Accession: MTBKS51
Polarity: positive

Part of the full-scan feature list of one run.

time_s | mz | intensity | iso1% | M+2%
18 | 145.933 | 3.8e1 | - | -
24 | 135.947 | 3.7e1 | - | -
26 | 186.959 | 4.0e1 | - | -
27 | 145.931 | 3.6e1 | - | -
28 | 118.942 | 3.9e1 | - | -
28 | 186.956 | 3.8e1 | - | -
35 | 117.936 | 3.3e1 | - | -
36 | 118.944 | 4.1e1 | - | -
36 | 143.961 | 4.2e1 | - | -
36 | 145.935 | 4.1e1 | - | -
37 | 128.954 | 6.0e1 | - | -
38 | 117.937 | 4.0e1 | - | -
42 | 129.139 | 7.6e1 | - | -
43 | 123.042 | 9.7e1 | - | -
43 | 263.934 | 9.5e1 | - | -
43 | 100.026 | 7.5e1 | - | -
43 | 255.944 | 4.0e1 | - | -
43 | 655.864 | 1.3e2 | - | -
43 | 268.945 | 1.2e2 | - | -
43 | 670.841 | 1.1e2 | - | -
43 | 672.839 | 1.0e2 | - | -
43 | 183.967 | 1.0e2 | - | -
43 | 542.880 | 9.9e1 | 51 | -
43 | 541.881 | 9.8e1 | - | -
43 | 526.906 | 7.7e1 | - | -
43 | 411.925 | 7.6e1 | - | -
43 | 149.954 | 7.3e1 | - | -
43 | 524.907 | 7.2e1 | - | -
43 | 415.877 | 6.8e1 | - | -
43 | 267.933 | 6.2e1 | - | -
43 | 270.945 | 5.6e1 | - | -
43 | 133.002 | 5.6e1 | - | -
43 | 105.004 | 5.6e1 | - | -
43 | 226.990 | 4.1e1 | - | -
43 | 402.902 | 3.6e1 | - | -
43 | 596.808 | 3.5e1 | - | -
43 | 786.813 | 3.5e1 | - | -
43 | 297.945 | 3.5e1 | - | -
43 | 628.863 | 3.4e1 | - | -
44 | 328.899 | 1.3e2 | - | -
44 | 410.922 | 1.1e2 | - | -
44 | 427.901 | 1.1e2 | - | -
44 | 399.905 | 9.1e1 | - | -
44 | 671.840 | 8.3e1 | - | -
44 | 265.933 | 8.1e1 | - | -
44 | 222.911 | 7.5e1 | - | -
44 | 110.266 | 7.3e1 | - | -
44 | 525.904 | 6.5e1 | - | -
44 | 686.813 | 6.5e1 | - | -
44 | 313.921 | 6.4e1 | - | -
44 | 269.949 | 5.9e1 | - | -
44 | 284.926 | 5.3e1 | - | -
44 | 129.029 | 5.1e1 | - | -
44 | 110.313 | 4.9e1 | - | -
44 | 574.839 | 3.8e1 | - | -
44 | 344.879 | 3.8e1 | - | -
44 | 153.953 | 3.4e1 | - | -
44 | 698.819 | 3.2e1 | - | -
44 | 573.839 | 3.2e1 | - | -
44 | 216.952 | 1.1e2 | - | -
44 | 383.930 | 8.4e1 | - | -
44 | 644.865 | 5.1e1 | - | -
44 | 105.965 | 4.4e1 | - | -
47 | 974.476 | 1.2e2 | - | -
48 | 1122.447 | 1.2e2 | - | -
51 | 134.050 | 4.6e1 | - | -
51 | 105.112 | 1.1e2 | - | -
51 | 104.358 | 1.1e2 | - | -
51 | 174.896 | 8.4e1 | - | -
52 | 102.055 | 9.8e1 | - | -
52 | 120.067 | 4.6e1 | - | -
52 | 252.977 | 3.8e1 | - | -
52 | 214.059 | 1.2e2 | - | -
53 | 605.025 | 5.1e1 | - | -
53 | 379.065 | 5.0e1 | - | -
53 | 642.970 | 4.9e1 | - | -
53 | 301.047 | 4.3e1 | - | -
54 | 405.016 | 3.3e1 | - | -
55 | 265.017 | 1.0e2 | - | -
55 | 491.180 | 1.1e2 | - | -
56 | 652.232 | 1.1e2 | - | -
56 | 276.120 | 9.2e1 | - | -
56 | 1410.441 | 6.7e1 | - | -
56 | 707.212 | 6.4e1 | - | -
56 | 487.167 | 1.3e2 | - | -
56 | 712.195 | 1.2e2 | - | -
56 | 1044.389 | 1.2e2 | - | -
56 | 1125.344 | 1.2e2 | - | -
56 | 702.268 | 1.2e2 | - | -
56 | 883.254 | 1.0e2 | - | -
56 | 522.198 | 9.2e1 | - | -
56 | 475.177 | 8.2e1 | - | -
56 | 115.040 | 8.2e1 | - | -
56 | 1569.508 | 8.1e1 | - | -
56 | 580.165 | 7.8e1 | - | -
56 | 832.298 | 7.3e1 | - | -
56 | 109.029 | 7.2e1 | - | -
56 | 196.048 | 6.4e1 | - | -
56 | 358.101 | 6.3e1 | - | -
56 | 432.178 | 6.0e1 | - | -
56 | 157.016 | 5.3e1 | - | -
57 | 738.159 | 1.3e2 | - | -
57 | 541.135 | 1.3e2 | 55 | -
57 | 197.048 | 1.2e2 | - | -
57 | 448.167 | 1.2e2 | - | -
57 | 189.040 | 6.8e1 | - | -
57 | 1081.294 | 6.5e1 | - | -
57 | 133.060 | 5.9e1 | - | -
57 | 143.035 | 5.1e1 | - | -
57 | 1080.291 | 4.6e1 | - | -
57 | 249.040 | 4.5e1 | - | -
57 | 106.051 | 3.3e1 | - | -
57 | 365.104 | 1.3e2 | - | -
57 | 837.142 | 8.0e1 | - | -
57 | 396.042 | 7.5e1 | - | -
57 | 129.021 | 4.0e1 | - | -
57 | 577.102 | 3.9e1 | - | -
58 | 1150.211 | 9.1e1 | 47 | -
58 | 576.101 | 4.2e1 | - | -
58 | 219.029 | 3.9e1 | - | -
58 | 482.033 | 9.4e1 | - | -
58 | 350.055 | 5.5e1 | - | -
58 | 385.093 | 4.3e1 | - | -
59 | 603.091 | 6.1e1 | - | -
59 | 467.963 | 5.7e1 | - | -
59 | 788.099 | 5.4e1 | - | -
59 | 130.087 | 1.0e2 | - | -
59 | 396.034 | 5.9e1 | - | -
59 | 641.069 | 3.2e1 | - | -
60 | 837.131 | 8.1e1 | 35 | -
60 | 531.068 | 4.5e1 | - | -
61 | 230.989 | 6.4e1 | - | -
61 | 738.148 | 6.0e1 | - | -
61 | 787.112 | 6.2e1 | - | -
61 | 397.041 | 6.0e1 | - | -
61 | 785.092 | 4.3e1 | - | -
62 | 623.030 | 4.9e1 | 54 | -
62 | 349.052 | 4.3e1 | - | -
62 | 531.061 | 4.2e1 | - | -
62 | 576.091 | 3.9e1 | - | -
63 | 495.020 | 7.8e1 | - | -
63 | 275.997 | 5.4e1 | - | -
63 | 495.014 | 7.8e1 | - | -
64 | 428.006 | 3.8e1 | - | -
65 | 230.993 | 6.2e1 | - | -
65 | 131.038 | 3.4e1 | - | -
67 | 624.040 | 3.4e1 | - | -
68 | 543.131 | 8.5e1 | - | -
69 | 230.998 | 4.2e1 | - | -
69 | 349.053 | 4.6e1 | - | -
70 | 157.015 | 3.7e1 | - | -
72 | 387.945 | 5.0e1 | - | -
72 | 427.999 | 3.9e1 | - | -
73 | 443.969 | 6.0e1 | - | -
73 | 294.103 | 4.9e1 | - | -
73 | 256.082 | 8.1e1 | - | -
73 | 465.972 | 5.9e1 | - | -
74 | 124.041 | 7.5e1 | - | -
75 | 158.960 | 3.4e1 | - | -
78 | 356.154 | 6.5e1 | - | -
78 | 162.076 | 4.6e1 | - | -
78 | 205.034 | 5.0e1 | - | -
78 | 682.054 | 4.7e1 | - | -
78 | 146.092 | 3.5e1 | - | -
79 | 650.017 | 7.1e1 | - | -
79 | 349.058 | 4.6e1 | - | -
79 | 340.079 | 4.3e1 | - | -
79 | 115.038 | 4.2e1 | - | -
80 | 427.999 | 6.0e1 | - | -
80 | 465.962 | 5.1e1 | - | -
80 | 428.005 | 4.1e1 | - | -
80 | 833.016 | 3.7e1 | - | -
80 | 705.087 | 3.7e1 | - | -
81 | 869.970 | 4.3e1 | - | -
81 | 311.100 | 3.8e1 | - | -
81 | 872.982 | 3.7e1 | - | -
81 | 870.981 | 5.9e1 | - | -
81 | 722.057 | 4.4e1 | - | -
83 | 333.003 | 6.1e1 | - | -
83 | 338.106 | 3.7e1 | - | -
83 | 318.039 | 9.0e1 | - | -
83 | 314.949 | 5.2e1 | - | -
84 | 130.968 | 3.3e1 | - | -
84 | 705.085 | 4.2e1 | - | -
84 | 413.985 | 3.3e1 | - | -
85 | 277.034 | 5.6e1 | - | -
86 | 698.136 | 3.9e1 | - | -
86 | 150.059 | 1.2e2 | - | -
86 | 1110.113 | 5.0e1 | - | -
87 | 340.084 | 9.2e1 | - | -
87 | 751.059 | 7.0e1 | - | -
87 | 615.181 | 3.8e1 | - | -
87 | 1111.131 | 3.5e1 | - | -
87 | 104.053 | 3.3e1 | - | -
87 | 251.071 | 9.1e1 | - | -
87 | 133.033 | 7.0e1 | - | -
87 | 294.100 | 5.4e1 | - | -
87 | 803.052 | 4.6e1 | - | -
87 | 705.079 | 4.5e1 | - | -
87 | 738.087 | 3.6e1 | 67 | -
88 | 1140.115 | 1.1e2 | 65 | 65
88 | 974.214 | 8.1e1 | - | -
88 | 294.096 | 7.0e1 | - | -
88 | 314.952 | 5.6e1 | - | -
88 | 721.092 | 4.1e1 | - | -
88 | 752.064 | 5.7e1 | - | -
88 | 617.183 | 5.1e1 | - | -
88 | 349.058 | 3.6e1 | - | -
89 | 233.059 | 1.2e2 | - | -
89 | 363.005 | 8.8e1 | - | -
89 | 162.023 | 8.1e1 | - | -
89 | 1139.116 | 7.5e1 | - | -
89 | 750.054 | 7.3e1 | - | -
89 | 308.522 | 4.2e1 | - | -
89 | 364.016 | 3.7e1 | - | -
89 | 428.008 | 7.4e1 | - | -
92 | 524.066 | 3.7e1 | - | -
92 | 664.122 | 1.2e2 | - | -
92 | 428.015 | 8.0e1 | - | -
92 | 334.013 | 5.6e1 | - | -
92 | 231.097 | 3.8e1 | - | -
93 | 158.964 | 5.5e1 | - | -
93 | 636.000 | 3.4e1 | - | -
94 | 445.978 | 3.6e1 | - | -
94 | 139.008 | 3.5e1 | - | -
94 | 358.101 | 3.4e1 | - | -
95 | 129.021 | 4.2e1 | - | -
95 | 196.047 | 5.3e1 | - | -
96 | 707.082 | 4.3e1 | - | -
97 | 332.997 | 7.5e1 | - | -
97 | 559.992 | 4.5e1 | - | -
97 | 820.046 | 3.9e1 | - | -
97 | 693.078 | 4.9e1 | - | -
97 | 357.986 | 4.3e1 | - | -
97 | 707.097 | 4.2e1 | - | -
98 | 723.057 | 1.1e2 | 35 | 35
98 | 722.058 | 6.3e1 | - | -
98 | 149.046 | 3.5e1 | - | -
98 | 390.053 | 1.2e2 | - | -
98 | 318.044 | 1.1e2 | - | -
98 | 669.140 | 1.0e2 | 35 | 22
98 | 834.020 | 4.8e1 | - | -
99 | 280.087 | 1.0e2 | - | -
100 | 851.051 | 5.9e1 | - | -
100 | 1111.089 | 3.9e1 | - | -
100 | 150.041 | 3.5e1 | - | -
100 | 779.096 | 3.4e1 | - | -
100 | 870.985 | 7.2e1 | - | -
100 | 372.037 | 3.5e1 | - | -
100 | 700.152 | 3.4e1 | - | -
101 | 833.019 | 8.6e1 | - | -
101 | 413.994 | 4.8e1 | - | -
101 | 589.999 | 4.1e1 | 27 | -
101 | 871.977 | 3.7e1 | 78 | -
101 | 735.053 | 1.1e2 | 36 | -
101 | 753.066 | 6.6e1 | - | -
101 | 852.047 | 5.9e1 | - | -
101 | 314.950 | 5.8e1 | - | -
101 | 445.978 | 5.5e1 | - | -
101 | 350.056 | 4.0e1 | - | -
102 | 850.048 | 1.2e2 | - | -
102 | 803.061 | 1.1e2 | - | -
102 | 849.041 | 9.0e1 | - | -
102 | 835.032 | 6.3e1 | - | -
102 | 131.042 | 4.6e1 | - | -
102 | 117.021 | 3.8e1 | - | -
102 | 112.022 | 3.6e1 | - | -
102 | 387.947 | 1.0e2 | - | -
102 | 849.029 | 8.3e1 | - | -
102 | 832.015 | 8.3e1 | - | -
102 | 753.058 | 7.0e1 | - | -
102 | 870.970 | 6.6e1 | - | -
102 | 590.008 | 5.8e1 | - | -
102 | 869.967 | 5.7e1 | - | -
102 | 349.056 | 4.5e1 | - | -
102 | 285.944 | 3.6e1 | - | -
102 | 805.051 | 3.6e1 | - | -
103 | 386.936 | 1.1e2 | - | -
103 | 326.966 | 9.3e1 | - | -
103 | 357.985 | 6.4e1 | - | -
103 | 442.970 | 3.4e1 | - | -
104 | 211.965 | 1.0e2 | 14 | 21
104 | 228.969 | 9.0e1 | - | -
104 | 298.013 | 5.0e1 | - | -
105 | 256.968 | 4.4e1 | - | -
105 | 228.009 | 3.6e1 | - | -
105 | 346.122 | 3.5e1 | - | -
105 | 256.129 | 3.3e1 | - | -
106 | 170.084 | 3.2e1 | - | -
107 | 130.050 | 8.9e1 | - | -
107 | 158.964 | 8.7e1 | - | -
108 | 141.960 | 1.2e2 | - | -
108 | 124.041 | 4.8e1 | - | -
108 | 160.108 | 4.6e1 | - | -
109 | 270.098 | 9.2e1 | - | -
109 | 408.109 | 4.3e1 | - | -
109 | 600.170 | 3.8e1 | - | -
111 | 322.105 | 4.3e1 | - | -
111 | 309.029 | 4.6e1 | - | -
112 | 385.129 | 3.5e1 | - | -
113 | 312.131 | 1.2e2 | - | -
113 | 355.076 | 1.1e2 | - | -
113 | 482.104 | 8.2e1 | - | -
113 | 666.083 | 3.6e1 | - | -
113 | 101.025 | 5.5e1 | - | -
113 | 538.130 | 5.4e1 | - | -
113 | 298.566 | 4.6e1 | - | -
113 | 409.084 | 4.1e1 | - | -
114 | 136.077 | 7.1e1 | - | -
114 | 364.118 | 3.5e1 | - | -
114 | 241.155 | 6.2e1 | - | -
114 | 113.024 | 5.2e1 | - | -
115 | 328.126 | 6.0e1 | - | -
115 | 166.073 | 9.2e1 | - | -
116 | 186.961 | 4.8e1 | - | -
116 | 247.129 | 3.7e1 | - | -
117 | 613.179 | 5.0e1 | - | -
118 | 372.118 | 1.1e2 | - | -
118 | 505.989 | 6.9e1 | - | -
119 | 160.081 | 7.4e1 | - | -
121 | 122.070 | 8.3e1 | - | -
121 | 473.213 | 7.0e1 | - | -
122 | 143.035 | 4.5e1 | - | -
122 | 307.089 | 6.3e1 | - | -
123 | 147.049 | 5.2e1 | 20 | -
125 | 392.112 | 4.4e1 | - | -
125 | 306.106 | 3.5e1 | - | -
125 | 162.058 | 7.6e1 | 15 | -
125 | 457.984 | 5.8e1 | - | -
125 | 140.036 | 3.3e1 | - | -
126 | 377.025 | 7.0e1 | 22 | -
126 | 308.100 | 4.0e1 | - | -
128 | 113.965 | 1.1e2 | - | -
128 | 613.199 | 3.8e1 | - | -
128 | 307.080 | 4.7e1 | - | -
129 | 128.953 | 6.2e1 | - | -
129 | 130.968 | 6.3e1 | - | -
130 | 186.958 | 4.7e1 | - | -
131 | 613.188 | 3.4e1 | - | -
131 | 158.963 | 1.2e2 | - | -
131 | 158.004 | 7.9e1 | - | -
131 | 229.157 | 4.4e1 | - | -
132 | 124.040 | 1.0e2 | - | -
133 | 590.033 | 1.0e2 | - | -
133 | 316.085 | 4.0e1 | - | -
133 | 707.106 | 3.3e1 | - | -
133 | 705.110 | 1.0e2 | - | -
133 | 1224.161 | 5.9e1 | - | -
133 | 764.135 | 5.3e1 | - | -
133 | 1057.226 | 3.2e1 | - | -
134 | 587.198 | 9.2e1 | - | -
134 | 456.155 | 7.4e1 | - | -
134 | 1867.278 | 5.3e1 | 93 | -
134 | 1510.239 | 5.1e1 | - | -
134 | 1333.291 | 3.9e1 | - | -
134 | 1600.280 | 3.8e1 | 108 | -
134 | 1561.285 | 3.8e1 | - | -
134 | 229.107 | 9.6e1 | - | -
134 | 1093.125 | 8.3e1 | - | -
134 | 540.212 | 8.3e1 | - | -
134 | 1466.192 | 7.3e1 | 118 | 100
134 | 325.114 | 6.6e1 | - | -
134 | 127.040 | 6.1e1 | - | -
134 | 1137.192 | 5.2e1 | 62 | 68
134 | 276.088 | 4.9e1 | - | -
134 | 851.106 | 4.5e1 | - | -
134 | 640.134 | 4.2e1 | - | -
134 | 1464.237 | 3.4e1 | - | -
134 | 1432.284 | 3.4e1 | - | -
135 | 1064.167 | 8.7e1 | - | -
135 | 1437.229 | 5.6e1 | 67 | -
135 | 1547.153 | 5.3e1 | 96 | -
135 | 1517.175 | 4.9e1 | - | -
135 | 1840.247 | 4.8e1 | 72 | -
135 | 785.063 | 3.8e1 | - | -
135 | 1706.328 | 3.5e1 | - | -
135 | 1146.129 | 3.4e1 | - | -
135 | 1225.165 | 3.2e1 | - | -
135 | 689.103 | 1.2e2 | - | -
135 | 609.094 | 8.5e1 | - | -
135 | 163.063 | 4.8e1 | - | -
135 | 1066.147 | 3.8e1 | - | -
136 | 720.065 | 9.6e1 | - | -
136 | 1065.165 | 9.5e1 | 48 | 45
136 | 1144.117 | 7.7e1 | - | -
136 | 721.073 | 1.3e2 | 43 | -
136 | 1035.204 | 6.2e1 | - | -
137 | 282.156 | 7.1e1 | - | -
137 | 449.083 | 6.8e1 | - | -
137 | 429.976 | 5.9e1 | - | -
137 | 319.054 | 4.1e1 | - | -
137 | 318.057 | 1.0e2 | - | -
137 | 429.983 | 5.1e1 | - | -
137 | 426.969 | 4.6e1 | - | -
140 | 286.141 | 3.8e1 | - | -
141 | 178.127 | 6.4e1 | - | -
142 | 174.095 | 3.7e1 | - | -
142 | 146.061 | 1.1e2 | - | -
143 | 186.957 | 5.7e1 | - | -
145 | 180.065 | 9.9e1 | - | -
